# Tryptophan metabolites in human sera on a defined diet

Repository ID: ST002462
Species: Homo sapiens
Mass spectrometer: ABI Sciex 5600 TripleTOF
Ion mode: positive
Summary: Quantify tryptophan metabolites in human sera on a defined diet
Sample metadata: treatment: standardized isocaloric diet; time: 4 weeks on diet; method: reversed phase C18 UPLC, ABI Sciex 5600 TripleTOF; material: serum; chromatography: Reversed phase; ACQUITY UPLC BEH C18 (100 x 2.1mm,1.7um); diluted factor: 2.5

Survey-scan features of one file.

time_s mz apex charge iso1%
593 297.204 1.8e2 - -
593 161.028 1.8e2 - -
593 209.138 1.7e2 - -
593 353.360 1.5e2 - -
593 241.129 1.5e2 - -
593 123.066 1.4e2 - -
593 371.359 1.4e2 - -
593 363.120 1.4e2 - -
593 291.192 1.3e2 - -
593 181.106 1.1e2 - -
593 223.088 1.1e2 - -
593 125.997 9.7e1 - -
593 381.235 9.3e1 - -
593 181.141 9.0e1 - -
593 275.921 8.5e1 - -
593 237.174 8.1e1 - -
593 138.140 7.9e1 - -
593 86.066 7.0e1 - -
593 135.057 6.9e1 - -
593 115.951 6.8e1 - -
596 373.230 4.7e2 - -
596 413.230 2.1e2 - -
596 95.093 2.0e2 - -
596 279.126 1.8e2 - -
596 179.124 1.3e2 - -
596 225.984 1.2e2 - -
596 371.148 1.2e2 - -
596 270.309 9.6e1 - -
596 235.121 8.2e1 - -
596 102.021 4.7e1 - -
598 197.175 5.9e2 - -
598 236.965 4.6e2 - -
598 179.161 3.8e2 - -
598 143.973 3.6e2 - -
598 140.105 2.9e2 - -
598 117.969 2.8e2 - -
598 239.115 2.8e2 - -
598 331.248 2.7e2 - -
598 114.981 2.4e2 - -
598 123.093 2.3e2 - -
598 199.119 2.1e2 - -
598 186.005 1.8e2 - -
598 133.114 1.7e2 - -
598 104.079 1.2e2 - -
598 81.076 1.1e2 - -
598 141.106 9.6e1 - -
598 119.098 8.0e1 - -
598 132.974 7.5e1 - -
598 252.129 5.8e1 - -
600 153.106 7.4e2 - -
600 267.186 6.2e2 - -
600 157.138 5.0e2 - -
600 135.093 4.6e2 - -
600 53.016 3.4e2 - -
600 107.095 3.3e2 - -
600 197.105 1.1e2 - -
600 103.964 9.7e1 - -
600 239.261 7.9e1 - -
600 178.140 6.7e1 - -
600 67.033 5.8e1 - -
603 132.078 1.8e2 - -
605 239.151 7.1e2 - -
605 153.142 6.3e2 - -
605 135.129 4.5e2 - -
605 69.998 3.0e2 - -
605 55.012 2.9e2 - -
605 71.934 2.7e2 - -
605 69.049 2.1e2 - -
605 163.127 1.3e2 - -
605 306.237 1.2e2 - -
605 61.011 1.0e2 - -
605 211.158 9.2e1 - -
605 171.164 8.6e1 - -
605 74.065 8.1e1 - -
605 160.977 7.2e1 - -
605 144.996 5.9e1 - -
607 149.038 4.3e2 - -
607 208.966 3.0e2 - -
607 299.174 2.1e2 - -
607 218.127 1.9e2 - -
607 433.331 1.7e2 - -
607 128.981 1.6e2 - -
607 140.001 1.4e2 - -
607 131.980 1.3e2 - -
607 403.140 1.1e2 - -
607 87.953 9.6e1 - -
607 120.090 9.3e1 - -
607 132.016 8.7e1 - -
607 126.067 8.5e1 - -
607 108.971 7.4e1 - -
607 158.170 7.0e1 - -
607 102.962 6.6e1 - -
610 393.321 4.3e2 - -
610 267.152 3.1e2 - -
610 142.981 2.9e2 - -
610 477.365 2.5e2 - -
610 123.110 7.5e1 - -
610 135.958 6.5e1 - -
610 79.004 5.7e1 - -
610 56.015 5.6e1 - -
612 340.213 7.7e2 - -
612 99.977 4.8e2 - -
612 172.151 4.8e2 - -
612 220.136 4.2e2 - -
612 141.972 3.5e2 - -
612 239.264 3.3e2 - -
612 270.201 3.3e2 - -
612 94.073 3.1e2 - -
612 90.514 2.3e2 - -
612 199.195 2.3e2 - -
612 101.972 2.2e2 - -
612 122.975 2.1e2 - -
612 367.221 2.1e2 - -
612 97.962 2.0e2 - -
612 210.134 1.9e2 - -
612 321.171 1.9e2 - -
612 413.317 1.7e2 - -
612 144.079 1.6e2 - -
612 221.177 1.6e2 - -
612 141.003 1.6e2 - -
612 209.143 1.6e2 - -
612 155.018 1.5e2 - -
612 85.947 1.2e2 - -
612 101.949 1.1e2 - -
612 131.963 9.2e1 - -
616 155.097 1.6e2 - -
616 115.101 1.3e2 - -
616 327.114 1.3e2 - -
616 169.103 1.2e2 - -
619 151.090 2.8e2 - -
619 293.169 2.5e2 - -
619 271.186 1.6e2 - -
619 277.174 1.3e2 - -
623 295.186 6.4e2 1 26
623 129.065 3.8e2 - -
623 97.974 3.7e2 - -
623 273.201 2.9e2 - -
623 223.156 2.2e2 - -
623 81.075 1.2e2 - -
623 111.054 1.1e2 - -
623 158.017 1.1e2 - -
623 67.034 1.1e2 - -
623 251.156 9.4e1 - -
623 85.001 8.7e1 - -
623 186.004 8.1e1 - -
623 52.021 8.0e1 - -
623 165.145 6.4e1 - -
623 83.056 5.5e1 - -
626 198.173 1.8e2 - -
626 137.145 1.3e2 - -
626 145.063 7.9e1 - -
628 161.148 7.0e2 1 17
628 253.171 3.3e2 - -
628 95.093 2.8e2 - -
628 341.135 2.3e2 - -
628 163.128 1.7e2 - -
628 171.096 1.4e2 - -
628 211.124 1.3e2 - -
628 119.097 1.1e2 - -
628 127.051 1.1e2 - -
628 105.078 1.0e2 - -
628 186.170 9.6e1 - -
628 100.084 9.4e1 - -
628 385.354 7.8e1 - -
628 138.140 7.4e1 - -
628 91.512 7.2e1 - -
628 235.122 6.4e1 - -
630 287.219 4.5e2 - -
630 291.188 3.5e2 - -
630 309.204 3.1e2 - -
630 91.061 2.5e2 - -
630 138.991 2.3e2 - -
630 209.175 2.0e2 - -
630 350.293 1.9e2 - -
630 251.192 1.7e2 - -
630 164.159 1.6e2 - -
630 395.378 1.5e2 - -
630 123.128 1.3e2 - -
630 170.136 1.2e2 - -
630 341.201 1.2e2 - -
630 169.139 1.1e2 - -
630 219.161 8.2e1 - -
630 86.067 7.7e1 - -
630 154.982 6.2e1 - -
630 178.177 6.0e1 - -
637 335.264 1.6e2 - -
637 228.220 1.0e2 - -
637 270.310 9.3e1 - -
639 279.189 6.5e2 - -
639 217.129 5.5e2 - -
639 335.166 4.8e2 1 27
639 235.157 2.7e2 - -
639 307.188 2.5e2 - -
639 195.122 2.5e2 - -
639 156.981 2.1e2 - -
639 301.181 2.0e2 - -
639 235.194 2.0e2 - -
639 153.143 2.0e2 - -
639 150.142 1.4e2 - -
639 183.157 1.4e2 - -
639 367.213 1.3e2 - -
639 227.152 1.3e2 - -
639 172.011 1.2e2 - -
639 129.080 1.1e2 - -
639 165.109 1.1e2 - -
639 310.150 9.8e1 - -
639 267.189 9.8e1 - -
639 241.208 9.3e1 - -
639 185.108 8.9e1 - -
642 117.945 7.9e2 - -
642 301.237 6.7e2 - -
642 339.305 4.4e2 - -
642 321.206 3.2e2 - -
642 187.080 1.2e2 - -
642 355.153 1.2e2 - -
642 125.997 5.8e1 - -
642 90.953 5.7e1 - -
644 155.122 3.2e2 - -
644 353.359 2.6e2 - -
644 114.101 2.5e2 - -
644 352.289 2.5e2 - -
644 265.206 2.4e2 - -
644 194.136 2.0e2 - -
644 349.225 1.5e2 - -
644 144.116 1.5e2 - -
644 172.995 1.4e2 - -
644 343.252 1.4e2 - -
644 195.158 1.4e2 - -
644 342.145 1.3e2 - -
644 188.075 1.2e2 - -
644 167.090 1.2e2 - -
644 53.847 1.1e2 - -
646 383.216 6.4e2 - -
646 229.168 6.3e2 - -
646 197.138 1.3e2 - -
649 97.109 7.4e2 - -
649 107.094 3.7e2 - -
649 153.106 3.7e2 - -
649 135.093 2.9e2 - -
649 301.110 1.7e2 - -
649 371.148 1.5e2 - -
649 163.092 1.2e2 - -
656 200.187 1.8e2 - -
656 367.255 9.9e1 - -
656 155.097 9.6e1 - -
656 350.272 9.2e1 - -
658 186.975 4.9e2 - -
658 300.180 4.8e2 - -
658 141.971 4.3e2 - -
658 156.980 4.2e2 - -
658 136.074 4.1e2 - -
658 113.973 3.9e2 - -
658 143.972 3.9e2 - -
658 209.174 3.0e2 - -
658 84.966 2.4e2 - -
658 151.127 2.3e2 - -
658 179.162 1.9e2 - -
658 125.976 1.7e2 - -
658 270.309 1.7e2 - -
658 94.973 1.6e2 - -
658 269.166 1.5e2 - -
658 84.050 1.3e2 - -
658 171.097 1.1e2 - -
658 251.192 9.7e1 - -
658 132.015 9.4e1 - -
658 101.972 9.3e1 - -
658 111.090 8.6e1 - -
660 391.333 5.3e2 - -
660 329.235 5.1e2 - -
660 217.129 4.8e2 - -
660 373.266 3.6e2 - -
660 90.514 2.3e2 - -
660 305.195 2.3e2 - -
660 97.963 2.1e2 - -
662 415.280 5.6e2 - -
662 205.108 3.7e2 - -
662 239.116 3.2e2 - -
662 213.133 2.7e2 - -
662 239.264 2.2e2 - -
662 222.171 2.1e2 - -
665 238.206 8.1e2 - -
665 199.153 6.3e2 - -
665 135.129 1.7e2 - -
665 234.008 1.0e2 - -
665 241.132 1.0e2 - -
667 249.177 2.1e2 - -
667 210.134 2.0e2 - -
667 268.135 1.4e2 - -
667 327.119 1.3e2 - -
667 188.148 1.2e2 - -
667 209.102 1.1e2 - -
667 175.994 7.7e1 - -
669 243.186 8.0e2 - -
672 262.208 4.9e2 - -
672 240.222 4.5e2 - -
672 157.100 1.1e2 - -
672 308.260 9.2e1 - -
674 311.184 2.8e2 - -
674 303.922 6.6e1 - -
679 207.160 4.4e2 - -
679 299.175 3.8e2 - -
679 97.968 3.5e2 - -
679 353.235 2.9e2 - -
679 235.159 2.8e2 - -
679 253.171 1.6e2 - -
679 313.237 1.5e2 - -
679 271.186 1.4e2 - -
679 245.106 1.0e2 - -
681 371.402 2.3e2 - -
681 209.140 2.3e2 - -
681 384.344 1.9e2 - -
681 203.075 1.8e2 - -
681 234.116 1.3e2 - -
681 137.073 1.3e2 - -
681 365.238 1.2e2 - -
681 99.957 1.2e2 - -
681 138.993 1.1e2 - -
681 161.148 1.0e2 - -
681 170.135 8.8e1 - -
681 113.045 7.8e1 - -
681 255.261 7.7e1 - -
683 407.338 6.7e2 - -
683 149.037 5.8e2 - -
683 199.154 4.6e2 - -
683 389.298 3.3e2 - -
683 194.137 2.9e2 - -
683 279.191 2.6e2 - -
683 315.172 1.7e2 - -
683 122.975 1.4e2 - -
683 84.050 1.3e2 - -
683 269.168 1.3e2 - -
683 351.346 1.3e2 - -
683 56.968 1.2e2 - -
683 266.204 1.2e2 - -
683 250.114 1.0e2 - -
683 91.512 9.6e1 - -
683 363.120 8.7e1 - -
683 195.158 7.8e1 - -
683 74.065 7.5e1 - -
683 135.056 6.2e1 - -
683 164.160 6.1e1 - -
685 89.946 6.5e2 - -
685 118.096 4.7e2 - -
685 190.954 3.7e2 - -
685 114.101 3.6e2 - -
685 150.141 3.5e2 - -
685 108.090 3.5e2 - -
685 103.965 3.4e2 - -
685 171.017 2.6e2 - -
685 140.105 2.4e2 - -
685 98.991 2.3e2 - -
685 159.979 2.1e2 - -
685 393.347 2.0e2 - -
685 127.051 1.5e2 - -
685 104.017 1.4e2 - -
685 167.933 1.3e2 - -
685 85.947 1.2e2 - -
685 279.153 1.1e2 - -
688 97.962 2.2e2 - -
688 137.109 8.2e1 - -
688 241.205 7.6e1 - -
690 269.205 2.0e2 - -
690 359.246 1.2e2 - -
690 125.974 9.8e1 - -
690 310.207 8.2e1 - -
690 263.192 7.8e1 - -
692 464.344 2.4e2 - -
692 387.285 1.8e2 - -
692 381.234 1.4e2 - -
692 477.363 1.3e2 - -
692 183.121 9.7e1 - -
692 463.250 7.4e1 - -
695 208.966 2.3e2 - -
695 114.981 2.2e2 - -
695 197.141 1.9e2 - -
695 128.082 1.3e2 - -
695 129.080 1.1e2 - -
697 323.185 5.2e2 - -
697 69.999 3.1e2 - -
697 84.003 2.2e2 - -
697 97.975 2.0e2 - -
697 117.970 1.7e2 - -
697 220.204 1.4e2 - -
697 138.991 1.1e2 - -
697 110.069 9.0e1 - -
697 274.124 7.5e1 - -
699 323.219 6.3e2 - -
699 171.116 6.0e2 - -
699 351.222 4.6e2 - -
699 173.096 4.0e2 - -
699 309.203 3.6e2 - -
699 128.964 3.4e2 - -
699 267.189 3.2e2 - -
699 172.994 3.1e2 - -
699 145.968 3.0e2 - -
699 332.257 2.7e2 - -
699 289.209 2.7e2 - -
699 136.124 2.5e2 - -
699 221.140 2.4e2 - -
699 279.125 2.3e2 - -
